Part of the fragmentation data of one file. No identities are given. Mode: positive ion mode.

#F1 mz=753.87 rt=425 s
picco 555.0734: 100.0; picco 735.4032: 62.3; picco 736.2948: 56.2; picco 734.3785: 22.0; picco 588.9058: 21.7; picco 429.1749: 19.5; picco 593.3055: 15.4; picco 398.2566: 14.5; picco 732.1976: 13.3; picco 589.5177: 10.7

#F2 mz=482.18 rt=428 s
picco 463.2775: 100.0; picco 464.2700: 54.8; picco 319.2121: 47.8; picco 472.0720: 28.5; picco 437.2706: 22.5; picco 473.0248: 21.2; picco 465.3248: 17.4; picco 445.1808: 14.7; picco 320.1614: 14.2; picco 438.2024: 14.1

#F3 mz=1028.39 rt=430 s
picco 969.3914: 100.0; picco 1010.4940: 52.3; picco 1009.4600: 42.7; picco 867.3751: 41.5; picco 1011.5386: 25.2; picco 846.4911: 23.6; picco 804.4385: 19.5; picco 705.3861: 18.4; picco 866.6429: 17.3; picco 935.3481: 12.6

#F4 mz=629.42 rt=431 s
picco 610.3368: 100.0; picco 611.3677: 94.6; picco 569.3044: 50.6; picco 467.3235: 37.5; picco 584.2434: 26.5; picco 466.3046: 23.6; picco 612.4161: 23.2; picco 619.1685: 22.3; picco 513.3776: 20.2; picco 619.8738: 19.1

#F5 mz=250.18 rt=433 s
picco 232.1529: 100.0; picco 231.1788: 61.1; picco 223.1859: 21.8; picco 166.1449: 18.8; picco 234.2610: 18.0; picco 204.1740: 15.3; picco 240.7900: 14.4; picco 182.0886: 14.0; picco 233.2842: 11.9; picco 206.1407: 11.7

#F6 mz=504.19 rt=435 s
picco 486.2480: 100.0; picco 342.2273: 40.7; picco 180.1047: 34.2; picco 485.2660: 33.4; picco 324.3037: 27.0; picco 162.0888: 19.2; picco 468.2713: 17.9; picco 494.2149: 17.8; picco 487.3369: 12.7; picco 306.0976: 9.7

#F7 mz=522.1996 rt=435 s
picco 180.1409: 100.0; picco 181.1339: 52.7; picco 353.2811: 50.1; picco 505.2811: 40.7; picco 390.1664: 28.1; picco 514.6292: 25.9; picco 162.0920: 20.8; picco 506.2618: 20.4; picco 443.1997: 13.6; picco 354.2792: 12.9

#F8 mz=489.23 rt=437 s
picco 470.3364: 100.0; picco 479.4024: 73.4; picco 471.2647: 62.4; picco 413.3792: 37.6; picco 300.1250: 28.2; picco 452.2514: 22.8; picco 444.3524: 22.3; picco 445.2561: 15.2; picco 327.3104: 15.0; picco 472.2736: 13.9

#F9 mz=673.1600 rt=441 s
picco 510.2408: 100.0; picco 654.2037: 90.8; picco 655.3148: 60.2; picco 511.3618: 51.1; picco 509.1588: 48.9; picco 479.2882: 31.2; picco 628.4658: 27.9; picco 348.3193: 26.0; picco 451.2136: 24.6; picco 656.2709: 20.7

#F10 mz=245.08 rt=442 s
picco 227.1649: 100.0; picco 226.1914: 80.8; picco 229.2229: 39.6; picco 112.0888: 31.8; picco 199.1422: 22.3; picco 185.1201: 17.1; picco 129.0979: 16.1; picco 228.1504: 15.6; picco 209.1183: 13.3; picco 148.1597: 11.6

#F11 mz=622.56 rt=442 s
picco 604.3729: 100.0; picco 603.3283: 91.4; picco 605.3729: 41.3; picco 398.3021: 29.1; picco 440.2940: 29.0; picco 577.4858: 20.3; picco 612.6858: 19.8; picco 508.1880: 18.2; picco 407.3450: 17.4; picco 613.3674: 16.7

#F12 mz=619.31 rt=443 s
picco 600.2827: 100.0; picco 601.3457: 57.8; picco 527.2720: 34.4; picco 438.2046: 25.5; picco 602.3324: 15.9; picco 609.1484: 14.0; picco 582.2311: 13.7; picco 583.2262: 10.8; picco 396.2538: 10.5; picco 276.1801: 9.3

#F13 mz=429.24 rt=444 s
picco 410.2572: 100.0; picco 411.2602: 94.9; picco 420.0591: 37.9; picco 419.1851: 33.4; picco 412.2370: 29.5; picco 368.2914: 19.5; picco 296.1996: 18.4; picco 339.1692: 17.7; picco 393.1385: 17.7; picco 420.9145: 17.2

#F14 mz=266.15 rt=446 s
picco 248.1415: 100.0; picco 247.1288: 51.8; picco 249.1425: 35.0; picco 221.1626: 23.9; picco 257.1992: 19.5; picco 166.0896: 19.1; picco 144.0448: 18.6; picco 219.1929: 11.6; picco 206.1372: 11.2; picco 222.1680: 10.9

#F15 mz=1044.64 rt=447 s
picco 707.4745: 100.0; picco 800.4962: 86.0; picco 1026.6504: 57.2; picco 463.3094: 52.3; picco 1025.4371: 46.9; picco 931.9702: 37.5; picco 801.6671: 32.9; picco 708.6088: 32.3; picco 1027.5225: 29.8; picco 862.4742: 29.2

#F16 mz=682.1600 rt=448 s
picco 664.4391: 100.0; picco 663.5622: 99.9; picco 665.3561: 43.8; picco 527.2361: 43.0; picco 662.7849: 34.5; picco 672.0616: 30.2; picco 339.2318: 25.6; picco 637.2941: 25.0; picco 621.4965: 21.6; picco 638.3972: 19.5

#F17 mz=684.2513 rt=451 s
picco 667.3505: 100.0; picco 668.2866: 54.8; picco 434.1014: 38.7; picco 641.2182: 25.9; picco 527.1940: 22.2; picco 515.3118: 19.1; picco 594.8662: 15.1; picco 605.3883: 14.8; picco 625.4843: 12.7; picco 570.4016: 12.4

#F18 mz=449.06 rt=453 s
picco 402.9458: 100.0; picco 430.2520: 70.8; picco 223.0188: 66.7; picco 381.1343: 50.1; picco 431.2571: 49.6; picco 439.0323: 24.6; picco 440.0601: 17.7; picco 412.2702: 13.7; picco 432.2620: 13.2; picco 318.1063: 10.7

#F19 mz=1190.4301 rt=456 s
picco 1131.2687: 100.0; picco 1029.4539: 61.4; picco 1171.4204: 46.7; picco 1071.2738: 29.3; picco 867.3948: 26.0; picco 1011.3502: 23.7; picco 849.3263: 19.0; picco 1173.3226: 14.1; picco 966.4047: 13.8; picco 1172.2656: 12.6

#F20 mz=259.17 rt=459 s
picco 241.1861: 100.0; picco 213.2067: 70.2; picco 240.1754: 64.2; picco 129.1407: 37.2; picco 222.1270: 30.1; picco 242.2913: 28.4; picco 214.1576: 26.6; picco 223.2507: 21.9; picco 140.1697: 12.8; picco 199.1805: 12.5

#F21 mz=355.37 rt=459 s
picco 336.2074: 100.0; picco 337.2241: 64.0; picco 264.2090: 44.4; picco 338.1249: 35.9; picco 273.3354: 31.6; picco 265.1000: 30.5; picco 310.2086: 26.2; picco 346.3449: 16.4; picco 308.2971: 15.8; picco 239.2371: 13.8

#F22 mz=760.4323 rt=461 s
picco 741.4470: 100.0; picco 742.4492: 72.9; picco 588.3885: 59.1; picco 507.4511: 44.1; picco 750.2107: 30.7; picco 743.5023: 27.7; picco 678.4703: 24.2; picco 597.2936: 22.9; picco 602.9990: 21.2; picco 699.0063: 20.6

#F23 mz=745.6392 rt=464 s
picco 728.3544: 100.0; picco 555.0818: 91.6; picco 727.4354: 53.5; picco 582.2211: 38.8; picco 726.3678: 30.2; picco 710.3717: 24.6; picco 625.0450: 22.0; picco 701.3364: 20.7; picco 583.3887: 19.2; picco 581.2976: 18.0

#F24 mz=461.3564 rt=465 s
picco 442.2943: 100.0; picco 444.3237: 89.5; picco 443.2445: 58.9; picco 451.3376: 32.4; picco 298.2493: 27.2; picco 360.2839: 22.9; picco 432.4333: 19.8; picco 416.3179: 19.7; picco 426.1543: 18.2; picco 445.4811: 18.1

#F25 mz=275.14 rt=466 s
picco 256.1732: 100.0; picco 257.2224: 42.9; picco 238.1409: 15.9; picco 239.1801: 13.5; picco 259.3094: 12.0; picco 215.1455: 10.4; picco 229.2364: 9.7; picco 230.2751: 9.3; picco 157.0763: 8.8; picco 258.2631: 8.6

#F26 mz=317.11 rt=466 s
picco 272.0436: 100.0; picco 272.8256: 34.4; picco 298.2161: 33.6; picco 299.1927: 30.1; picco 300.2100: 14.3; picco 180.1798: 13.4; picco 280.2501: 8.5; picco 229.2192: 7.4; picco 271.1649: 7.3; picco 158.1418: 6.4

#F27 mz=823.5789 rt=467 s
picco 806.4573: 100.0; picco 523.4714: 96.2; picco 425.2970: 92.5; picco 805.5721: 79.0; picco 804.7084: 71.6; picco 301.2261: 71.1; picco 527.2094: 37.9; picco 481.0184: 36.3; picco 788.4921: 29.7; picco 538.1104: 27.8

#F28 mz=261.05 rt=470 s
picco 244.2163: 100.0; picco 243.1509: 91.2; picco 148.1955: 71.1; picco 242.2420: 48.4; picco 129.1452: 26.7; picco 215.2288: 18.8; picco 130.0869: 15.7; picco 147.1189: 14.5; picco 214.2487: 14.0; picco 197.2055: 10.0

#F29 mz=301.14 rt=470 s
picco 283.1399: 100.0; picco 284.1475: 38.3; picco 282.1285: 30.8; picco 132.1619: 22.9; picco 205.2520: 20.7; picco 245.0855: 18.0; picco 256.2125: 17.1; picco 255.1901: 14.4; picco 186.2227: 12.0; picco 171.1118: 11.4

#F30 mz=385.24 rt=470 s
picco 171.1667: 100.0; picco 254.1212: 77.3; picco 367.2248: 75.2; picco 236.2129: 43.1; picco 366.2340: 42.8; picco 368.2136: 24.3; picco 287.2873: 15.1; picco 375.3688: 13.3; picco 272.2151: 11.4; picco 325.1912: 11.2

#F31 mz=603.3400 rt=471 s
picco 380.3307: 100.0; picco 585.3779: 92.5; picco 422.3320: 87.3; picco 511.3318: 81.8; picco 584.2850: 47.6; picco 593.2653: 22.6; picco 378.3228: 21.3; picco 527.2812: 21.3; picco 559.4062: 16.3; picco 439.1541: 14.8

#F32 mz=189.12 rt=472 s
picco 126.0599: 100.0; picco 143.1424: 57.2; picco 129.1109: 36.3; picco 171.1393: 28.3; picco 172.1217: 18.7; picco 112.1062: 12.6; picco 146.1107: 10.7; picco 170.0983: 6.9; picco 153.1501: 3.2

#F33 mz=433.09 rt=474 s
picco 365.2438: 100.0; picco 387.0093: 82.3; picco 207.1176: 48.3; picco 414.2477: 44.0; picco 415.2139: 42.7; picco 424.0463: 17.8; picco 353.2552: 16.0; picco 423.0344: 15.1; picco 301.2030: 11.8; picco 416.1310: 11.8

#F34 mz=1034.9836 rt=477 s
picco 1017.4895: 100.0; picco 1016.6520: 83.2; picco 689.4960: 64.3; picco 1015.4371: 53.3; picco 1005.4495: 52.1; picco 989.9132: 43.6; picco 529.0951: 43.0; picco 753.4675: 36.8; picco 898.4443: 34.6; picco 836.6013: 32.8

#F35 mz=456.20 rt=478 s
picco 438.2461: 100.0; picco 437.2032: 36.5; picco 347.0927: 24.7; picco 276.1578: 17.9; picco 180.1561: 12.9; picco 325.2001: 10.5; picco 446.5036: 8.5; picco 439.2636: 6.7; picco 420.2508: 5.7; picco 445.7597: 4.7

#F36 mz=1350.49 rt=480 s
picco 1331.4445: 100.0; picco 1169.5847: 95.9; picco 1312.1394: 67.2; picco 1332.4749: 58.9; picco 1082.4794: 55.2; picco 1295.3906: 55.0; picco 1293.9788: 52.6; picco 1330.1344: 51.7; picco 1076.3889: 46.5; picco 1187.4889: 46.4

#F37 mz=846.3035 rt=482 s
picco 831.3186: 100.0; picco 830.3668: 95.9; picco 829.2474: 85.8; picco 677.2947: 52.1; picco 596.2258: 47.9; picco 515.5616: 47.4; picco 832.2952: 37.7; picco 803.2939: 32.3; picco 324.9820: 30.3; picco 434.2702: 30.3

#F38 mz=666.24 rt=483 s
picco 648.2787: 100.0; picco 647.3044: 85.7; picco 504.2566: 26.9; picco 656.0104: 26.2; picco 649.2881: 25.7; picco 527.2538: 23.4; picco 486.3332: 18.7; picco 621.3739: 18.3; picco 342.2951: 16.7; picco 324.2675: 15.6

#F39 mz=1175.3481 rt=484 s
picco 1115.3092: 100.0; picco 1013.3376: 87.8; picco 851.2777: 57.8; picco 995.3112: 41.6; picco 833.3358: 32.1; picco 689.2426: 27.2; picco 671.2634: 25.8; picco 1116.4384: 18.4; picco 1014.4214: 16.5; picco 509.2975: 16.0

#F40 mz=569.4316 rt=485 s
picco 550.3333: 100.0; picco 509.2075: 53.2; picco 559.5363: 47.2; picco 551.3243: 47.0; picco 407.1483: 43.3; picco 524.4923: 34.0; picco 552.4279: 21.9; picco 510.2540: 20.8; picco 389.2522: 18.3; picco 522.4110: 17.6

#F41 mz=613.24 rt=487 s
picco 594.3661: 100.0; picco 595.3037: 94.3; picco 603.1449: 46.8; picco 596.2568: 41.7; picco 604.0837: 36.5; picco 271.1921: 31.9; picco 593.6880: 28.5; picco 568.3522: 20.3; picco 576.3613: 19.5; picco 527.2552: 18.9

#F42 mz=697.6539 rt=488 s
picco 681.2977: 100.0; picco 680.3599: 87.1; picco 686.6213: 71.3; picco 654.1091: 58.0; picco 677.7912: 54.8; picco 683.2035: 42.1; picco 682.3692: 27.9; picco 689.3185: 27.9; picco 655.3452: 24.6; picco 638.5373: 23.9

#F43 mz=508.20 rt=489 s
picco 347.1721: 100.0; picco 328.1227: 54.3; picco 489.2279: 48.1; picco 490.2773: 41.9; picco 426.2518: 25.0; picco 166.1912: 24.0; picco 345.3458: 21.6; picco 499.0922: 21.6; picco 491.2824: 19.8; picco 498.0859: 19.8

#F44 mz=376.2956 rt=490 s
picco 360.2275: 100.0; picco 359.1849: 85.6; picco 361.3251: 28.5; picco 369.4088: 27.8; picco 332.3312: 22.0; picco 342.1248: 19.0; picco 334.3287: 15.4; picco 262.2527: 13.8; picco 341.2705: 13.5; picco 331.2052: 13.2

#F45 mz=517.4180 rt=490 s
picco 501.2536: 100.0; picco 500.2847: 79.9; picco 510.1227: 48.4; picco 502.2174: 40.1; picco 509.2225: 23.3; picco 483.2948: 20.0; picco 180.2274: 17.1; picco 387.1588: 17.1; picco 340.0168: 16.6; picco 429.1044: 14.6

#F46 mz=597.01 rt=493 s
picco 578.3131: 100.0; picco 515.3260: 79.2; picco 434.3004: 70.4; picco 506.3479: 47.6; picco 587.3025: 43.1; picco 579.2942: 42.7; picco 425.2523: 35.9; picco 310.2544: 28.7; picco 344.2803: 25.4; picco 353.3094: 23.2

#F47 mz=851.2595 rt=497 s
picco 690.2926: 100.0; picco 792.2806: 96.4; picco 672.2516: 59.1; picco 528.2284: 46.5; picco 510.2357: 34.4; picco 689.2693: 32.9; picco 527.2236: 32.1; picco 509.2888: 23.1; picco 691.2783: 22.9; picco 793.2821: 19.9

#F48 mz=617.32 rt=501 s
picco 557.2549: 100.0; picco 598.2932: 53.4; picco 558.2854: 30.9; picco 599.3245: 26.8; picco 572.3004: 8.9; picco 608.2180: 8.7; picco 573.3311: 8.3; picco 600.2659: 7.9; picco 580.3250: 7.4; picco 607.1548: 7.3

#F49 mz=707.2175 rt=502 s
picco 365.1898: 100.0; picco 366.2219: 96.4; picco 690.4196: 16.0; picco 691.3585: 12.1; picco 689.5747: 6.9; picco 699.1636: 5.2; picco 367.2033: 3.5; picco 692.3457: 3.1; picco 588.3484: 3.0

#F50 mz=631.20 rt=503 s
picco 612.2637: 100.0; picco 613.2885: 49.0; picco 468.1017: 23.1; picco 621.5749: 22.7; picco 620.7764: 13.6; picco 614.3088: 13.3; picco 570.3518: 12.6; picco 595.3321: 10.3; picco 571.1187: 10.1; picco 515.4255: 9.9

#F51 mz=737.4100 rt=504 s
picco 718.3724: 100.0; picco 719.3657: 94.9; picco 720.4169: 86.5; picco 647.3737: 47.0; picco 727.5833: 37.6; picco 693.2097: 36.4; picco 617.3573: 32.8; picco 527.1992: 31.1; picco 646.1798: 28.3; picco 700.9348: 27.3

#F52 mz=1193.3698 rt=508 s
picco 690.3364: 100.0; picco 689.2626: 56.8; picco 1134.4965: 30.8; picco 1177.4603: 22.3; picco 691.3372: 18.4; picco 771.1096: 17.7; picco 1133.8492: 17.4; picco 1173.8533: 16.7; picco 1113.4921: 16.5; picco 1184.6720: 15.1

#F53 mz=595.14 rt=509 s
picco 576.2568: 100.0; picco 577.2930: 80.2; picco 527.3580: 36.3; picco 585.1007: 30.9; picco 463.5023: 27.2; picco 550.4531: 20.0; picco 585.9659: 18.1; picco 578.3189: 15.4; picco 425.3008: 14.7; picco 481.2762: 14.6

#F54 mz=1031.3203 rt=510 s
picco 527.3231: 100.0; picco 528.2923: 81.7; picco 870.0651: 62.3; picco 1014.2628: 52.6; picco 1015.4963: 45.3; picco 972.2180: 40.2; picco 1012.9272: 38.7; picco 689.2604: 28.3; picco 990.2866: 26.1; picco 988.2172: 23.6

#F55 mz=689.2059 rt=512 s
picco 528.2324: 100.0; picco 510.2224: 65.2; picco 630.2794: 64.6; picco 672.3260: 51.9; picco 527.2784: 32.5; picco 529.3156: 27.9; picco 673.2836: 25.3; picco 348.1152: 24.8; picco 509.2303: 23.8; picco 347.1313: 22.9

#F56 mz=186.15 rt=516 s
picco 169.0873: 100.0; picco 168.1220: 76.6; picco 167.0683: 26.6; picco 141.1344: 17.5; picco 140.1748: 17.3; picco 157.2005: 17.0; picco 105.1299: 15.9; picco 141.9405: 11.8; picco 122.1401: 10.6; picco 138.1362: 8.7

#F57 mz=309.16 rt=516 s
picco 291.1855: 100.0; picco 264.2556: 42.4; picco 290.2936: 30.5; picco 273.2990: 27.9; picco 225.2701: 21.8; picco 272.2683: 13.8; picco 292.1616: 5.7; picco 195.2030: 4.5

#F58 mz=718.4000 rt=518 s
picco 699.3566: 100.0; picco 700.2937: 74.8; picco 701.4285: 27.9; picco 673.2375: 22.4; picco 597.2344: 21.0; picco 598.1951: 18.7; picco 707.9573: 16.3; picco 657.1013: 14.8; picco 674.3908: 14.2; picco 681.1772: 14.2

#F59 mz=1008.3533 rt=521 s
picco 992.4402: 100.0; picco 325.0160: 69.1; picco 990.2267: 63.4; picco 993.5541: 53.3; picco 991.3014: 49.0; picco 849.4971: 38.1; picco 677.1556: 37.6; picco 689.2490: 30.3; picco 966.4613: 28.3; picco 980.3937: 26.5

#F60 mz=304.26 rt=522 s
picco 285.2042: 100.0; picco 287.1939: 57.3; picco 286.1713: 51.8; picco 245.1435: 47.5; picco 175.1606: 19.6; picco 288.2093: 14.2; picco 244.1846: 12.4; picco 205.1573: 11.7; picco 240.1701: 11.1; picco 259.2131: 10.1

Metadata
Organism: Bacillus
Acquired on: LTQ FT
This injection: method: nanoDESI LTQ FT; material: bacterial colony
Dataset: MS/MS networking guided analysis of molecule and gene cluster families - Figure 1
MassIVE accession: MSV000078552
